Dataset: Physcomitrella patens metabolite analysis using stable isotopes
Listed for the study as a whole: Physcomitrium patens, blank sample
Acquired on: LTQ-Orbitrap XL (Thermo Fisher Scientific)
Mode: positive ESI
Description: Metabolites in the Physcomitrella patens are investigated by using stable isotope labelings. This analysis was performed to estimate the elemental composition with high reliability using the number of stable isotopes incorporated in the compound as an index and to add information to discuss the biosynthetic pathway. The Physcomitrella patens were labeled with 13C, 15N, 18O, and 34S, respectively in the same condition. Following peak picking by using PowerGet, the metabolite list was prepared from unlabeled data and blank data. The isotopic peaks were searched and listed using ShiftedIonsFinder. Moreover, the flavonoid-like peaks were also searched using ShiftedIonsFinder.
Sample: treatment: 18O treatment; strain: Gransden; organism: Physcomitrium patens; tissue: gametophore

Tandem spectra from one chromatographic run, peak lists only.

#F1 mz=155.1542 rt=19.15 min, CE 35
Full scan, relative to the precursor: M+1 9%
m/z = 73.033 74.025 113.992 138.040 137.066 139.165
Abund = 100 4 2 2 2 2

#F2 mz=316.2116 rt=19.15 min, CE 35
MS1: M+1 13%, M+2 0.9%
m/z = 102.024 130.034 298.053 184.194 270.179 128.120 280.186 255.187 132.891 115.101 205.153 306.998 299.098 216.212
Abund = 100 8 7 7 4 4 3 3 2 2 2 2 1 1

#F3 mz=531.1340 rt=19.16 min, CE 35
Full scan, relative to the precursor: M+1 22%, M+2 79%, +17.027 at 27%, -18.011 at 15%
m/z = 394.940 513.165 512.504 522.115 470.755 511.322 412.770 522.907 230.985 369.194 487.309 409.997 393.277 235.175
Abund = 100 100 25 24 8 7 7 6 5 5 5 4 4 3

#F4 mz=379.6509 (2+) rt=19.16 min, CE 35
m/z = 370.770 369.968 365.091 365.827 319.165 318.420 310.291 356.669 309.392 355.985 320.079 220.173 519.148 305.284
Abund = 100 86 24 23 18 16 9 8 8 5 4 3 3 2

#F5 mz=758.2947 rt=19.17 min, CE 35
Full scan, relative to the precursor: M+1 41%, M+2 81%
m/z = 637.178 740.283 739.401 636.164 619.301 635.167 722.385 618.435 609.302 617.234 712.252 482.305 591.242 738.175
Abund = 100 100 56 41 23 18 11 10 9 8 7 6 6 5

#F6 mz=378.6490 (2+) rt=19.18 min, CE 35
m/z = 370.575 369.614 318.437 364.916 319.250 365.684 309.336 355.849 310.372 356.741 519.155 220.225 371.250 347.538
Abund = 100 95 25 18 17 16 12 9 6 6 6 4 4 3

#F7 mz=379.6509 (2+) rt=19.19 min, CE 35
m/z = 370.715 369.991 365.167 319.242 365.825 318.442 310.302 356.807 309.472 356.082 220.219 519.137 305.000 521.249
Abund = 100 67 19 18 17 13 8 7 6 5 3 3 2 2

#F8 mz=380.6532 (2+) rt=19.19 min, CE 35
m/z = 370.854 371.739 365.904 366.731 319.424 320.238 369.817 310.405 357.609 311.272 356.594 318.612 521.267 347.835
Abund = 100 62 23 17 15 11 8 7 7 6 4 3 2 2

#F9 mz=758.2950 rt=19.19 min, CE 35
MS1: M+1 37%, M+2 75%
m/z = 740.256 637.242 739.434 636.281 619.308 635.111 618.342 722.278 617.224 609.333 738.390 712.286 591.219 593.301
Abund = 100 96 55 49 23 16 11 11 9 8 8 6 6 6

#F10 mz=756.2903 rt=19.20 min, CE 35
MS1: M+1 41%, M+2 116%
m/z = 738.238 635.153 617.184 720.244 607.189 710.209 472.206 480.181 589.260 591.238 728.192 454.256 498.203 519.264
Abund = 100 89 24 9 8 6 5 5 5 3 3 2 2 2

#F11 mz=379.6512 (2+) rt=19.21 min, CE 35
m/z = 369.827 370.798 371.639 318.344 365.802 319.232 364.803 320.144 366.712 309.380 356.913 310.314 355.840 311.243
Abund = 100 88 47 23 23 18 16 14 12 12 9 8 7 6

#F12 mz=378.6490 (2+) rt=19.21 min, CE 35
m/z = 369.729 364.857 318.208 309.183 355.678 319.007 519.265 220.215 346.758 635.208 304.370 199.195 356.281 309.833
Abund = 100 21 16 8 6 5 3 2 2 2 2 1 1 1

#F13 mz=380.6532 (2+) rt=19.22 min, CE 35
m/z = 370.795 371.678 365.929 320.074 366.724 319.066 310.058 357.676 311.120 356.623 521.240 220.170 348.673 306.104
Abund = 100 59 26 18 18 15 8 7 7 5 3 2 2 2

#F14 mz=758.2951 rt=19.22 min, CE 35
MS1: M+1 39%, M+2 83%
m/z = 740.286 637.188 739.399 636.371 619.223 635.322 722.412 618.204 617.228 738.425 609.260 712.276 591.264 721.281
Abund = 100 91 51 46 25 21 11 9 9 9 8 7 6 5

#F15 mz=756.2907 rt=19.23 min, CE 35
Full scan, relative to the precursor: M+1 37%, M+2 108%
m/z = 738.177 635.130 617.212 720.272 607.157 480.160 710.226 472.309 589.253 591.161 728.171 498.273 454.186 573.233
Abund = 100 90 24 10 8 6 6 6 6 5 3 3 3 2

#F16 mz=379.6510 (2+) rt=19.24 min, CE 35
m/z = 370.529 369.661 371.532 365.856 364.845 318.343 319.345 366.739 309.435 310.338 320.249 355.834 311.203 356.868
Abund = 100 71 60 29 24 24 20 15 14 9 9 8 7 6

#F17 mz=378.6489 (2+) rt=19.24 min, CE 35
m/z = 369.775 364.740 318.270 309.325 355.778 519.254 220.257 319.350 199.104 304.304 635.247 346.909 591.104 325.265
Abund = 100 35 20 10 9 3 3 2 2 2 2 2 2 1

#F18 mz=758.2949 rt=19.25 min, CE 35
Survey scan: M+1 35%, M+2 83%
m/z = 637.210 740.270 739.405 636.133 619.206 635.119 722.380 618.389 617.289 738.403 591.296 609.271 712.335 593.142
Abund = 100 89 42 41 25 18 13 11 10 8 8 6 6 5

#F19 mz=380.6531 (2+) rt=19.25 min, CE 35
m/z = 370.953 371.639 365.909 366.750 319.396 370.147 320.273 356.859 310.427 357.784 372.252 311.198 305.423 521.195
Abund = 100 79 50 49 24 20 20 12 11 11 8 8 4 4

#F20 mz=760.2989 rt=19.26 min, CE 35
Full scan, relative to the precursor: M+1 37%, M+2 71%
m/z = 742.248 639.196 638.235 741.261 621.324 637.239 619.287 724.366 740.379 620.194 636.387 723.466 611.238 593.315
Abund = 100 100 51 44 21 21 17 12 11 10 8 8 8 8

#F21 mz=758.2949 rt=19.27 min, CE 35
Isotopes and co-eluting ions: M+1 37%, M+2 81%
m/z = 635.208 740.292 637.224 738.298 636.328 739.440 741.245 638.251 617.210 619.280 618.283 722.350 720.225 591.266
Abund = 100 77 76 68 45 42 30 28 23 22 14 11 11 9

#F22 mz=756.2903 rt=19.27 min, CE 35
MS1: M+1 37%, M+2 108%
m/z = 635.162 738.221 617.178 720.237 607.334 710.273 472.228 589.286 591.203 480.220 728.244 454.185 498.257 573.374
Abund = 100 92 31 13 10 8 7 6 6 6 3 3 3 3

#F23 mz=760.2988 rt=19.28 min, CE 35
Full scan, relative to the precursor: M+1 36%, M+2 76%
m/z = 742.309 639.245 638.429 741.249 637.418 621.273 619.263 620.296 724.316 740.409 636.324 611.209 593.295 723.518
Abund = 100 92 67 50 32 21 16 13 11 11 10 9 8 7

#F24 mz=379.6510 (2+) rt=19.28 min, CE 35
m/z = 370.727 365.719 369.912 365.020 318.416 319.255 356.777 355.901 309.422 310.312 305.098 335.078 593.225 591.125
Abund = 100 92 83 58 25 22 16 14 11 11 9 6 5 4

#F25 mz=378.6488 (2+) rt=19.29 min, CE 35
m/z = 369.689 364.762 318.273 355.749 309.258 304.222 334.211 519.208 635.156 591.154 341.727 319.282 360.162 220.211
Abund = 100 94 25 16 12 5 5 5 5 5 4 3 3 3

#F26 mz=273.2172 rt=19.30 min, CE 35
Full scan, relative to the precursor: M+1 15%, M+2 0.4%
m/z = 186.128 130.062 168.130 227.221 86.049 187.181 256.167 112.112 254.244 228.240 196.111 255.146 263.734 213.927
Abund = 100 45 41 36 31 13 12 10 8 8 5 5 5 4

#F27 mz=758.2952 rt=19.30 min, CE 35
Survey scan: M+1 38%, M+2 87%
m/z = 637.192 740.287 636.252 739.403 619.224 635.135 722.264 617.256 618.255 609.277 591.322 712.374 738.422 593.282
Abund = 100 83 43 42 30 16 13 11 10 9 8 8 6 6

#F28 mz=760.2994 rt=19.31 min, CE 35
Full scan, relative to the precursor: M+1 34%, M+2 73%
m/z = 639.194 742.281 638.230 741.417 637.221 621.238 619.292 740.482 724.305 620.250 611.244 593.242 636.222 723.243
Abund = 100 78 53 53 22 22 16 13 12 10 9 8 8 7

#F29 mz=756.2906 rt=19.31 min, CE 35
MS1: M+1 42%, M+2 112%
m/z = 635.115 738.179 617.227 720.303 607.268 710.215 472.258 480.220 589.197 591.268 498.130 454.220 728.170 573.222
Abund = 100 82 32 12 10 8 7 7 6 6 3 3 3 3

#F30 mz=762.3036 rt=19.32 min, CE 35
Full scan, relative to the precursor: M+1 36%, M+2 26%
m/z = 641.204 744.299 640.315 743.366 639.350 621.260 742.358 623.329 622.269 620.409 638.340 726.273 595.174 741.322
Abund = 100 87 68 66 34 23 18 15 13 13 12 11 8 7

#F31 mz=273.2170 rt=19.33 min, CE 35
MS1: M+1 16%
m/z = 186.120 168.049 227.146 130.003 86.056 132.177 187.229 112.140 256.201 131.053 255.202 214.122 262.748 196.143
Abund = 100 47 43 39 30 20 15 8 6 5 4 4 3 3

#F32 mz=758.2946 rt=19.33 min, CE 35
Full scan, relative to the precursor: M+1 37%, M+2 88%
m/z = 637.201 740.281 636.346 739.382 619.290 635.228 618.388 722.290 609.248 617.205 712.337 591.250 482.340 474.225
Abund = 100 88 55 45 30 23 15 15 12 12 10 9 7 6

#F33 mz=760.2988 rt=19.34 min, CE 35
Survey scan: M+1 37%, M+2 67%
m/z = 639.285 742.257 638.249 741.250 637.297 619.275 621.257 620.374 724.372 611.161 740.440 593.236 636.467 474.239
Abund = 100 91 49 44 26 21 19 14 13 11 11 8 8 7

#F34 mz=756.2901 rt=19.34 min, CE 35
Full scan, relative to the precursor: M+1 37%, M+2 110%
m/z = 635.128 738.221 617.210 720.263 607.194 710.227 589.212 472.191 591.220 480.307 498.109 728.289 398.294 454.239
Abund = 100 84 31 12 10 9 8 7 7 6 3 3 2 2

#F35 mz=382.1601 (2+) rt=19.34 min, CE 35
m/z = 338.194 367.560 372.879 368.320 278.323 371.904 321.346 320.309 358.564 162.100 312.445 296.160
Abund = 100 14 8 4 3 3 3 2 2 2 1 1

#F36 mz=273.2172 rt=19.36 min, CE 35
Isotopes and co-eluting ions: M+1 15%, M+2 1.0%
m/z = 186.075 130.146 168.201 227.265 86.067 132.176 187.130 112.112 256.129 130.942 169.203 196.180 255.097 214.123
Abund = 100 40 37 37 27 18 9 7 5 5 5 4 3 3

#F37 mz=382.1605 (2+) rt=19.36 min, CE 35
m/z = 338.210 367.574 372.898 372.024 278.164 321.314 368.211 358.850 162.202 320.315 312.006 368.825 364.212
Abund = 100 13 6 4 4 3 2 2 2 2 1 1 1

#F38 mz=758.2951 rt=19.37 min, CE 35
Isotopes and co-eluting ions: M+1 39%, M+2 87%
m/z = 637.197 740.270 636.314 739.417 619.289 635.204 618.417 722.295 617.223 609.271 591.271 712.275 738.336 474.232
Abund = 100 77 54 45 29 24 15 11 11 10 9 7 7 6

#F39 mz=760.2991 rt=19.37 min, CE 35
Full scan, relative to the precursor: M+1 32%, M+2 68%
m/z = 639.194 742.224 638.197 741.257 637.247 619.225 621.261 620.385 740.359 611.184 636.401 724.317 593.226 714.272
Abund = 100 78 50 41 23 19 17 16 13 10 10 10 10 7

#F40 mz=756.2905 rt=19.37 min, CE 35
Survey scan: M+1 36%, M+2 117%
m/z = 635.143 738.195 617.181 720.259 607.287 589.209 710.200 472.250 591.196 480.159 728.319 454.245 498.134 590.496
Abund = 100 70 31 9 9 8 7 6 6 5 4 3 3 2

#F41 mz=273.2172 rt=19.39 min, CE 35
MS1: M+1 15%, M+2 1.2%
m/z = 186.126 168.086 130.091 227.278 86.121 132.126 187.163 169.149 214.075 172.178 196.157 256.275 126.166 255.183
Abund = 100 36 34 32 28 14 14 6 3 3 2 2 2 2

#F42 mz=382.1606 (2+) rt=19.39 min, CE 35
m/z = 338.242 367.616 372.883 368.431 278.196 372.023 321.263 358.764 162.169 296.310 312.300
Abund = 100 13 7 5 4 3 3 2 2 1 1

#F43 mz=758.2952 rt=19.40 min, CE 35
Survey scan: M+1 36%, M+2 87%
m/z = 637.224 740.266 636.294 739.482 619.276 635.330 618.452 722.316 617.196 609.256 591.227 712.296 738.425 593.220
Abund = 100 67 45 36 28 23 15 11 10 10 9 9 8 7

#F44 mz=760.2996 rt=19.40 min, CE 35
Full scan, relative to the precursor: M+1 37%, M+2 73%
m/z = 639.203 742.285 741.387 638.239 637.338 621.263 619.234 620.390 724.310 593.255 611.194 636.373 740.386 474.236
Abund = 100 61 47 45 25 19 16 15 11 10 9 9 8 6

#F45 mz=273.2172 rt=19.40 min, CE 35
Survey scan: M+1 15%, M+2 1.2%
m/z = 187.202 228.220 186.168 169.166 130.092 86.022 131.032 256.192 132.034 196.026 133.081 112.020 215.026 173.143
Abund = 100 45 42 31 25 25 22 18 14 9 9 6 4 3

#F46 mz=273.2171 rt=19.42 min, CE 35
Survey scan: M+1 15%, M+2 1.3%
m/z = 186.146 227.267 168.130 130.072 86.040 132.140 187.106 112.117 256.193 214.086 255.110 87.051 172.049 165.123
Abund = 100 43 41 40 34 18 8 7 4 4 2 2 2 2

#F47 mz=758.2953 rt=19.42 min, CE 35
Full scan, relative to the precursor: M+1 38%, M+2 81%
m/z = 637.208 740.269 636.313 739.425 619.258 635.170 722.349 617.202 618.255 609.318 591.237 593.210 474.276 712.300
Abund = 100 67 50 38 28 22 12 12 11 10 9 7 7 7

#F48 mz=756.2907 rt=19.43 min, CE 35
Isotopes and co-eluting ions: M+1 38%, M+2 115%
m/z = 635.108 738.301 617.226 607.259 710.253 720.288 737.672 472.201 589.248 728.211 591.408 498.177 480.272 590.783
Abund = 100 62 31 11 9 9 9 8 7 6 6 5 4 3

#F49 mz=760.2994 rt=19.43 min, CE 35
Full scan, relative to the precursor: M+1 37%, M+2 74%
m/z = 639.191 742.262 638.340 741.249 637.343 621.257 619.271 620.274 740.367 636.289 611.337 593.294 724.342 474.262
Abund = 100 73 64 39 28 22 14 13 10 10 10 8 8 8

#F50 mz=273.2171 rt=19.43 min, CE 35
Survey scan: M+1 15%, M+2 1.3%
m/z = 187.235 186.137 228.218 169.150 130.055 256.081 131.053 168.170 86.010 132.047 87.094 196.122 133.080 215.130
Abund = 100 51 51 43 37 27 23 21 20 15 15 11 10 7

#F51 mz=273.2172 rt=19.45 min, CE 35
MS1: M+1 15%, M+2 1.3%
m/z = 186.090 130.040 168.010 227.186 86.086 112.123 228.232 187.163 256.116 255.296 168.938 195.924 172.061 254.276
Abund = 100 45 43 38 33 9 8 5 5 5 5 4 4 3

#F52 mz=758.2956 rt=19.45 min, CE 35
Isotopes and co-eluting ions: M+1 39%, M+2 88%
m/z = 637.271 740.280 636.372 739.414 619.242 635.318 618.348 617.157 609.237 591.192 722.282 712.244 593.251 730.246
Abund = 100 72 57 37 31 25 15 13 12 12 9 9 8 8

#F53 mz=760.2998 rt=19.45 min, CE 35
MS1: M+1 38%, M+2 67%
m/z = 639.197 638.318 742.266 741.291 637.242 621.281 620.368 619.343 593.192 611.289 618.700 740.382 636.321 732.297
Abund = 100 68 65 38 23 20 14 12 12 11 9 9 8 8

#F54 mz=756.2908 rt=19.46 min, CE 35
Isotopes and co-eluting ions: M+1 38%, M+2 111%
m/z = 635.164 738.164 617.150 607.135 720.296 472.265 710.215 589.246 591.181 480.144 728.386 454.214 498.061 519.125
Abund = 100 68 31 10 9 9 8 8 6 4 4 4 4 2

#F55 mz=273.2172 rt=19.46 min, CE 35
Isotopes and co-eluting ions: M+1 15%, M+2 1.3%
m/z = 187.190 256.039 228.191 186.141 130.041 169.122 131.085 86.077 196.151 132.141 168.161 87.072 133.104 251.004
Abund = 100 76 72 47 36 33 27 19 19 18 18 14 12 9

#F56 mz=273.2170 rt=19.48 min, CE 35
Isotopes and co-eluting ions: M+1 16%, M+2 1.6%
m/z = 186.125 227.166 130.018 168.130 86.049 132.094 256.146 254.097 228.190 112.045 255.138 169.144 196.076 114.145
Abund = 100 46 45 38 26 21 19 10 9 9 7 7 5 5

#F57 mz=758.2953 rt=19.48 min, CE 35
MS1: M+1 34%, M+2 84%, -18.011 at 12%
m/z = 637.265 740.288 636.222 739.435 619.272 635.129 618.389 609.211 617.243 722.389 591.264 738.445 482.255 712.298
Abund = 100 73 44 41 25 17 14 13 12 8 8 7 7 7

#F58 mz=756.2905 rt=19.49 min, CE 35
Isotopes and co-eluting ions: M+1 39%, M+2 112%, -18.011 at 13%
m/z = 635.110 738.169 617.224 607.211 591.202 710.209 589.206 472.187 720.378 728.235 480.253 498.202 454.155 573.389
Abund = 100 81 30 9 8 7 7 6 6 5 4 4 3 2

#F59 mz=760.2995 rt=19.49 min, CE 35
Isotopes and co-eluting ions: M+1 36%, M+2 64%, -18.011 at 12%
m/z = 639.186 742.251 638.360 741.238 637.300 621.219 740.420 619.299 620.224 611.185 636.413 474.255 724.249 714.313
Abund = 100 98 72 45 25 22 16 15 11 11 10 8 8 7

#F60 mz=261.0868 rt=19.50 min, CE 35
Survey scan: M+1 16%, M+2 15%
m/z = 217.004 188.077 145.100 101.109 200.077 242.986 215.239
Abund = 100 50 17 3 3 3 2

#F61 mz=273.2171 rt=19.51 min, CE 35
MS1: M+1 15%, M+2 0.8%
m/z = 186.150 227.184 130.057 168.124 256.107 86.114 254.122 132.131 255.190 228.209 187.108 196.233 112.094 114.150
Abund = 100 49 45 35 35 31 22 21 18 18 12 11 8 7

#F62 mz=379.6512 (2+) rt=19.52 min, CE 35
m/z = 370.683 370.022 365.796 364.974 319.220 318.377 356.710 356.019 310.318 309.429
Abund = 100 64 14 9 4 3 2 2 1 1

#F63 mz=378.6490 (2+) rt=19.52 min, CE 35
m/z = 369.673 364.716 318.254 355.665 244.203 360.215 309.295 243.156
Abund = 100 11 3 2 2 2 2 1

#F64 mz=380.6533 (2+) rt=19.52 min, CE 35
m/z = 370.897 371.687 365.889 366.765 319.294 356.793 320.118 357.642 310.522 362.090
Abund = 100 55 13 9 3 2 2 2 2 1

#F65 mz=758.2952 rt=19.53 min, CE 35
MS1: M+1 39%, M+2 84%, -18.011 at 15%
m/z = 740.278 637.251 739.427 636.428 619.313 635.303 738.511 609.250 617.296 722.275 618.237 712.333 593.258 591.262
Abund = 100 55 49 38 18 14 9 8 7 7 7 5 5 5

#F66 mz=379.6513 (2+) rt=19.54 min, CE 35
m/z = 369.828 370.807 371.678 364.743 365.795 366.583 319.084 320.026 318.117
Abund = 100 91 26 5 4 4 2 2 2

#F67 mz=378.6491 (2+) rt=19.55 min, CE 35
m/z = 369.661 364.823 318.216 355.647 244.105 243.113
Abund = 100 7 2 2 1 1

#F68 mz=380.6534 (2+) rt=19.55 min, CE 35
m/z = 370.910 371.684 366.559 365.663 319.425 356.854 320.267 311.252 357.738
Abund = 100 52 9 6 3 2 2 1 1

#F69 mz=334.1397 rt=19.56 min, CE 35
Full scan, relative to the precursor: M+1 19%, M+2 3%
m/z = 205.051 188.109 317.269 316.134 271.075 146.129
Abund = 100 60 3 3 1 1

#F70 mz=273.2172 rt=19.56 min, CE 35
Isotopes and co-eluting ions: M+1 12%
m/z = 186.108 227.171 168.097 130.018 255.139 86.042 132.145 231.131 112.083 214.105 251.195 187.076 245.075 212.875
Abund = 100 57 37 36 30 24 18 10 7 7 6 4 4 3

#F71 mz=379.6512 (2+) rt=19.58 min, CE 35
m/z = 370.670 370.005 365.766 364.970 319.227 356.606 318.370 355.764 361.250 309.435
Abund = 100 74 6 6 3 2 2 1 1 1

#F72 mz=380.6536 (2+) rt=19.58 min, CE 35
m/z = 371.482 370.589 365.987 366.713 319.432 320.303 362.073 372.225 356.684 357.290
Abund = 100 36 7 5 2 2 1 1 1 1

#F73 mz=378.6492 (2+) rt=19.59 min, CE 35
m/z = 369.661 364.687 370.308 355.779 360.205 318.347 317.710 334.125
Abund = 100 6 2 2 1 1 1 1

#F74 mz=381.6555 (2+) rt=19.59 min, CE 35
m/z = 372.459 371.517 338.216 366.887 367.759 320.299 363.081 373.291 321.235 357.840 358.745 278.326 364.103 162.241
Abund = 100 56 44 9 6 4 2 2 2 2 1 1 1 1

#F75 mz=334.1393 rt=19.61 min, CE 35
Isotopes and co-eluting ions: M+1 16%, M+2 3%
m/z = 205.025 188.111 206.075 189.188 317.155 229.087 316.181 271.201 146.142
Abund = 100 70 13 8 4 3 3 1 1

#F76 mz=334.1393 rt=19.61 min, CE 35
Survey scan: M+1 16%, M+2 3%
m/z = 206.095 205.197 189.132 188.151 317.166 318.159 231.205 146.092 272.212 271.286
Abund = 100 79 66 47 7 6 2 2 2 1

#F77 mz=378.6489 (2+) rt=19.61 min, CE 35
m/z = 369.656 364.715 318.293 370.292 360.263 355.732
Abund = 100 5 3 2 1 1

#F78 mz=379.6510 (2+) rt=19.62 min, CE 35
m/z = 370.732 370.061 365.697 319.270 364.982 356.508 318.407 361.048 262.153 519.337 366.357
Abund = 100 71 5 3 3 1 1 1 1 1 1

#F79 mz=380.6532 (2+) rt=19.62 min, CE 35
m/z = 370.918 371.629 365.929 366.777 320.118 362.150 319.067 356.938
Abund = 100 90 6 5 3 1 1 1

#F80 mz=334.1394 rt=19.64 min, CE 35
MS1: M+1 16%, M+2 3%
m/z = 205.100 188.138 206.171 189.140 317.174 316.156 229.103 146.128 271.100
Abund = 100 69 10 8 5 2 2 1 1

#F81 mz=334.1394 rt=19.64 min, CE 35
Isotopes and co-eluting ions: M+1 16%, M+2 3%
m/z = 206.080 189.070 205.076 188.114 317.264 318.153 272.138 231.192
Abund = 100 62 52 31 7 4 2 2

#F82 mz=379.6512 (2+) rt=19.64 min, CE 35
m/z = 370.717 370.069 365.677 365.044 319.269 356.738 361.246 318.460
Abund = 100 74 4 3 2 2 2 1

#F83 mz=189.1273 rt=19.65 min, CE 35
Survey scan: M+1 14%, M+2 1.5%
m/z = 171.114 147.096 159.154 145.080 156.021 119.145 153.201 174.205 161.165 133.139 143.171 131.141 85.008
Abund = 100 46 16 15 6 5 4 4 4 3 3 2 2

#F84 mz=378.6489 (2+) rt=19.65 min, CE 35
m/z = 369.682 364.712 318.062
Abund = 100 3 2

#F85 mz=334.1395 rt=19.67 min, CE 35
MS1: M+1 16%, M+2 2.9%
m/z = 205.080 188.080 206.144 189.113 317.137 316.180 229.062 146.125 271.056 287.215
Abund = 100 69 13 8 4 3 3 2 1 1

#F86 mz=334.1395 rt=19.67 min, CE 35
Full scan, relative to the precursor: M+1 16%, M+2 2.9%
m/z = 206.099 189.116 205.092 188.093 318.195 317.112 231.081 147.146
Abund = 100 62 52 33 6 5 3 1

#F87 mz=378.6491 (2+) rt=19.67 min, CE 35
m/z = 369.704 364.782 318.067 519.146
Abund = 100 4 1 1

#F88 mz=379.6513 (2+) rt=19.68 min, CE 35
m/z = 370.722 370.047 365.465 319.192 220.117 318.257 519.105 361.172
Abund = 100 72 5 2 1 1 1 1

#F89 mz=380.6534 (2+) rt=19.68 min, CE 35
m/z = 371.516 370.574 366.747 366.049 372.274 319.406 320.300 362.033
Abund = 100 54 3 3 2 1 1 1

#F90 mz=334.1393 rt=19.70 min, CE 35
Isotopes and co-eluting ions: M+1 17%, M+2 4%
m/z = 205.033 188.085 206.147 189.027 229.155 317.166 287.123 316.186 146.111 271.056
Abund = 100 69 11 9 5 5 3 2 2 1

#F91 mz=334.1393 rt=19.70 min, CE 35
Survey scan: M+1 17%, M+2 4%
m/z = 206.018 205.069 189.091 188.158 317.126 318.209 231.096 272.059 271.114
Abund = 100 55 52 38 6 5 4 1 1
